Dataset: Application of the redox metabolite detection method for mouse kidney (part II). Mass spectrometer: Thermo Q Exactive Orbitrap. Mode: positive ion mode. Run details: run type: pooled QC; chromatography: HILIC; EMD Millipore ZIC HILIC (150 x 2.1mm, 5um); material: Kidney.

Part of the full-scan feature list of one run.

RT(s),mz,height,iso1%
783,201.160,3.6e4,-
783,102.091,3.1e4,-
783,206.067,3.0e4,-
785,742.882,7.1e4,-
785,139.050,5.8e4,-
785,260.880,3.6e4,-
785,164.920,3.2e4,-
785,115.095,3.0e4,-
785,300.201,3.0e4,-
785,139.075,2.8e4,-
788,347.229,2.3e5,-
788,289.150,4.3e4,-
788,250.891,4.2e4,-
788,374.063,3.6e4,-
788,332.162,3.3e4,-
788,159.149,3.2e4,-
788,250.086,3.2e4,-
788,144.065,3.0e4,-
790,130.933,8.4e4,-
790,357.224,6.3e4,-
790,352.921,4.1e4,-
790,217.950,4.0e4,-
790,372.066,3.9e4,-
790,340.248,3.8e4,-
790,226.159,3.5e4,-
790,185.154,3.5e4,-
790,274.893,3.4e4,-
790,185.117,3.2e4,-
792,236.897,8.7e4,-
792,186.185,4.0e4,-
792,170.093,3.9e4,-
792,129.091,3.7e4,-
792,464.143,3.6e4,-
792,238.898,3.6e4,-
792,348.232,3.3e4,-
792,417.238,3.0e4,-
792,572.488,3.0e4,-
794,118.086,1.4e5,-
794,369.249,1.3e5,-
794,218.895,6.1e4,-
794,137.046,5.8e4,-
794,220.919,5.7e4,-
794,275.207,4.7e4,-
794,115.123,3.7e4,-
794,156.138,3.6e4,-
794,90.091,3.4e4,-
794,98.984,3.0e4,-
794,149.060,3.0e4,-
794,101.060,3.0e4,-
796,304.899,4.5e4,-
796,183.101,3.3e4,-
796,185.128,2.8e4,-
798,151.625,5.6e4,-
798,302.868,5.1e4,-
798,281.920,3.3e4,-
798,226.904,3.1e4,-
798,183.138,2.8e4,-
801,244.932,7.4e4,-
801,156.991,4.2e4,-
801,260.912,3.8e4,-
801,489.398,3.6e4,-
801,260.879,3.5e4,-
801,117.959,3.3e4,-
801,371.315,3.2e4,-
801,179.064,3.1e4,-
801,215.164,3.1e4,-
801,296.918,2.7e4,-
803,132.077,3.1e5,-
803,162.112,2.7e5,-
803,357.249,1.9e5,-
803,203.052,9.9e4,-
803,274.910,7.4e4,-
803,189.134,7.1e4,-
803,810.600,6.0e4,-
803,374.857,4.6e4,-
803,170.117,4.5e4,-
803,268.104,4.5e4,-
803,225.196,4.0e4,-
803,223.063,3.7e4,-
803,187.144,3.6e4,-
803,139.075,3.2e4,-
803,102.091,3.2e4,-
803,280.104,3.1e4,-
803,180.087,2.9e4,-
803,476.198,2.9e4,-
805,400.887,6.2e4,-
805,266.914,5.0e4,-
805,144.102,4.5e4,-
805,684.202,4.4e4,-
805,287.221,4.0e4,-
805,457.158,3.7e4,-
805,117.102,3.1e4,-
807,284.867,4.1e4,-
807,230.175,4.1e4,-
807,138.091,3.2e4,-
807,73.065,3.1e4,-
809,329.218,9.0e4,-
809,261.191,5.2e4,-
809,137.060,2.7e4,-
812,149.060,4.0e4,-
812,810.690,3.6e4,-
812,499.204,3.5e4,-
812,163.112,2.9e4,-
812,156.102,2.7e4,-
814,252.134,4.0e4,-
814,90.091,3.9e4,-
814,180.939,3.3e4,-
814,121.065,3.1e4,-
814,268.104,2.7e4,-
814,200.128,2.7e4,-
816,322.910,1.0e5,-
816,278.268,3.4e4,-
818,96.957,1.3e5,-
818,120.972,6.9e4,-
818,621.442,4.0e4,-
818,127.112,3.8e4,-
818,192.138,3.7e4,-
818,147.080,3.6e4,-
818,136.105,3.2e4,-
818,115.075,3.1e4,-
818,229.235,3.0e4,-
818,170.925,2.7e4,-
820,347.142,8.0e4,-
820,322.295,4.0e4,-
820,280.162,3.5e4,-
820,168.123,3.0e4,-
820,284.149,2.9e4,-
820,137.060,2.9e4,-
820,169.086,2.8e4,-
820,332.999,2.8e4,-
820,186.185,2.8e4,-
822,325.160,2.5e5,12
822,319.161,7.0e4,-
822,229.199,4.3e4,-
822,265.179,3.7e4,-
822,178.035,3.7e4,-
822,226.159,3.7e4,-
822,116.107,3.6e4,-
822,156.102,3.4e4,-
822,204.087,3.2e4,-
822,285.200,3.0e4,-
822,379.901,2.8e4,-
822,200.201,2.8e4,-
825,318.900,5.6e4,-
825,340.882,5.4e4,-
825,197.153,3.7e4,-
825,156.991,3.7e4,-
825,225.196,3.5e4,-
825,218.936,3.4e4,-
825,173.136,3.3e4,-
825,492.404,3.2e4,-
825,176.924,2.9e4,-
825,321.913,2.8e4,-
827,344.892,5.5e4,-
827,223.063,3.6e4,-
827,342.169,3.5e4,-
827,448.363,2.9e4,-
831,714.811,2.1e5,-
831,122.006,5.3e4,-
831,177.148,4.9e4,-
831,160.120,4.3e4,-
831,457.158,4.0e4,-
831,138.091,3.5e4,-
831,182.190,3.2e4,-
831,263.910,3.0e4,-
833,132.077,1.4e5,-
833,355.154,6.9e4,-
833,202.068,6.4e4,-
833,157.170,3.8e4,-
836,714.727,2.5e5,-
836,258.110,2.3e5,-
836,659.901,8.6e4,-
836,140.959,5.3e4,-
836,348.070,2.8e4,-
838,225.196,4.4e4,-
838,185.117,2.9e4,-
838,147.080,2.7e4,-
840,714.559,1.2e5,-
840,779.792,6.9e4,-
840,186.185,2.9e4,-
841,933.522,1.0e5,-
841,659.825,8.9e4,-
841,152.070,2.9e4,-
843,881.495,6.8e4,-
843,280.162,3.8e4,-
843,340.248,3.2e4,-
843,281.920,2.6e4,-
844,659.671,1.2e5,-
844,191.077,1.2e5,-
844,991.930,9.9e4,-
844,169.086,2.9e4,-
844,300.201,2.8e4,-
846,169.095,1.5e5,-
846,933.344,1.0e5,-
846,705.056,7.9e4,125
846,779.701,7.4e4,-
846,755.758,7.3e4,-
846,177.102,6.9e4,-
846,659.593,5.2e4,-
846,225.052,5.2e4,-
846,835.365,4.8e4,-
846,297.040,3.0e4,-
847,714.643,1.9e5,-
847,714.894,1.5e5,-
847,714.476,1.5e5,56
847,779.519,9.8e4,-
847,779.428,9.1e4,-
847,779.610,6.4e4,-
847,231.069,6.0e4,-
847,992.052,5.7e4,-
847,704.972,4.7e4,141
847,793.495,4.3e4,-
847,84.081,3.7e4,-
847,173.165,3.2e4,-
849,260.171,1.2e5,-
849,659.747,8.2e4,-
849,218.949,3.3e4,-
850,933.228,9.8e4,-
850,881.547,9.6e4,-
850,991.804,8.6e4,-
850,129.102,6.8e4,-
850,835.310,5.8e4,-
850,137.103,4.2e4,-
850,396.916,4.0e4,-
850,307.161,3.8e4,-
850,304.937,2.9e4,-
852,991.741,9.3e4,-
852,705.139,8.2e4,-
852,881.661,8.0e4,-
852,881.772,7.7e4,-
852,991.491,7.2e4,-
852,881.604,6.8e4,-
852,256.175,3.0e4,-
852,204.087,2.8e4,-
853,991.867,8.3e4,-
853,934.696,5.4e4,-
853,202.144,3.4e4,-
853,234.149,3.3e4,-
853,332.162,2.9e4,-
855,155.127,1.6e5,-
855,933.463,1.5e5,-
855,933.286,8.6e4,-
855,793.444,7.0e4,-
855,218.186,5.7e4,-
855,218.936,4.0e4,-
855,116.107,3.9e4,-
855,137.060,3.2e4,-
855,193.122,3.2e4,-
855,189.123,2.9e4,-
855,157.086,2.9e4,-
855,137.984,2.8e4,-
856,162.112,2.0e5,-
856,132.077,1.7e5,-
856,160.076,1.6e5,-
856,933.405,1.3e5,-
856,104.107,1.3e5,-
856,991.616,9.4e4,-
856,755.808,8.6e4,-
856,881.715,8.5e4,-
856,137.046,6.5e4,-
856,230.139,3.7e4,-
856,435.300,3.1e4,-
856,200.128,2.9e4,-
856,124.112,2.7e4,-
858,704.888,3.0e4,-
859,933.581,1.0e5,-
859,705.306,8.5e4,-
859,933.756,3.3e4,-
859,391.960,2.9e4,-
861,991.680,8.5e4,-
861,705.222,7.4e4,-
861,779.791,5.7e4,-
861,280.162,3.7e4,-
861,256.983,2.8e4,-
862,332.999,2.8e4,-
862,612.181,2.7e4,-
862,170.925,2.7e4,-
864,793.645,7.4e4,-
864,367.295,2.9e4,-
865,705.471,5.4e4,-
865,834.994,4.5e4,-
867,933.168,3.9e4,-
867,168.123,3.6e4,-
868,199.123,3.6e4,-
868,74.060,3.1e4,-
870,184.889,1.3e5,-
870,204.087,3.1e4,-
871,218.864,6.1e4,-
871,779.428,3.1e4,-
871,313.175,2.7e4,-
873,255.097,1.9e5,-
873,489.397,3.7e4,-
873,239.128,3.6e4,-
873,153.139,3.4e4,-
873,290.853,3.2e4,-
873,234.134,2.8e4,-
874,991.679,6.4e4,-
874,175.109,5.2e4,-
874,173.136,3.9e4,-
874,262.143,3.5e4,-
874,142.086,3.2e4,-
874,476.198,3.2e4,-
874,256.165,2.8e4,-
876,137.071,2.3e5,-
876,714.810,6.4e4,-
876,933.581,6.1e4,-
876,240.884,4.8e4,-
876,186.912,3.7e4,-
876,114.111,3.2e4,-
876,417.238,3.2e4,-
877,991.614,6.6e4,-
877,128.071,4.4e4,-
877,755.899,3.2e4,-
879,256.100,3.6e4,-
879,324.828,3.6e4,-
879,262.866,3.0e4,-
880,281.921,3.0e4,-
880,221.931,3.0e4,-
880,229.235,2.8e4,-
880,550.217,2.8e4,-
882,492.404,4.2e4,-
882,180.939,3.2e4,-
882,881.607,2.9e4,-
883,258.110,2.6e5,-
883,197.101,9.2e4,-
883,132.077,7.6e4,-
883,881.384,5.1e4,-
883,237.909,4.9e4,-
883,70.065,4.7e4,-
883,183.138,3.9e4,-
883,103.956,3.8e4,-
883,111.117,2.9e4,-
883,114.066,2.8e4,-
885,162.907,1.5e5,-
885,175.111,9.9e4,-
885,224.881,7.0e4,-
885,175.131,3.8e4,-
886,219.083,3.8e4,-
888,158.092,6.4e4,-
888,130.097,5.5e4,-
888,184.124,5.3e4,-
888,332.005,3.3e4,-
888,496.810,3.0e4,-
888,210.112,2.7e4,-
889,176.116,1.9e5,-
889,74.098,3.1e4,-
889,330.336,2.9e4,-
891,186.185,3.5e4,-
891,300.201,3.1e4,-
892,175.125,4.8e4,-
892,835.257,4.3e4,-
892,332.185,2.6e4,-
894,257.932,3.7e4,-
895,258.857,4.8e4,-
895,181.122,3.0e4,-
895,260.912,2.9e4,-
895,229.216,2.8e4,-
897,178.872,3.2e4,-
897,152.070,2.9e4,-
901,258.110,1.4e5,-
901,154.948,5.2e4,-
901,220.177,3.3e4,-
901,259.916,3.3e4,-
901,145.985,2.8e4,-
901,236.164,2.8e4,-
901,170.093,2.7e4,-
903,202.144,3.1e4,-
904,139.050,7.0e4,-
904,405.300,3.0e4,-
906,220.925,3.5e4,-
907,200.128,3.3e4,-
907,612.181,3.0e4,-
909,282.932,3.7e4,-
910,256.175,3.2e4,-
910,277.957,2.7e4,-
912,156.991,4.4e4,-
912,374.857,3.1e4,-
913,117.959,4.6e4,-
913,256.263,3.6e4,-
913,284.867,3.1e4,-
916,370.982,3.4e4,-
918,189.134,4.5e4,-
918,204.123,3.5e4,-
918,100.039,3.4e4,-
921,125.038,3.1e4,-
922,250.086,3.1e4,-
922,283.165,3.1e4,-
922,174.112,2.9e4,-
924,181.122,3.0e4,-
924,111.117,2.9e4,-
925,194.154,3.9e4,-
927,121.966,3.4e4,-
927,196.105,3.1e4,-
928,273.253,5.1e4,-
928,74.098,3.1e4,-
928,332.162,2.9e4,-
930,258.110,2.3e5,-
930,162.112,1.1e5,-
930,217.191,3.1e4,-
930,203.052,3.0e4,-
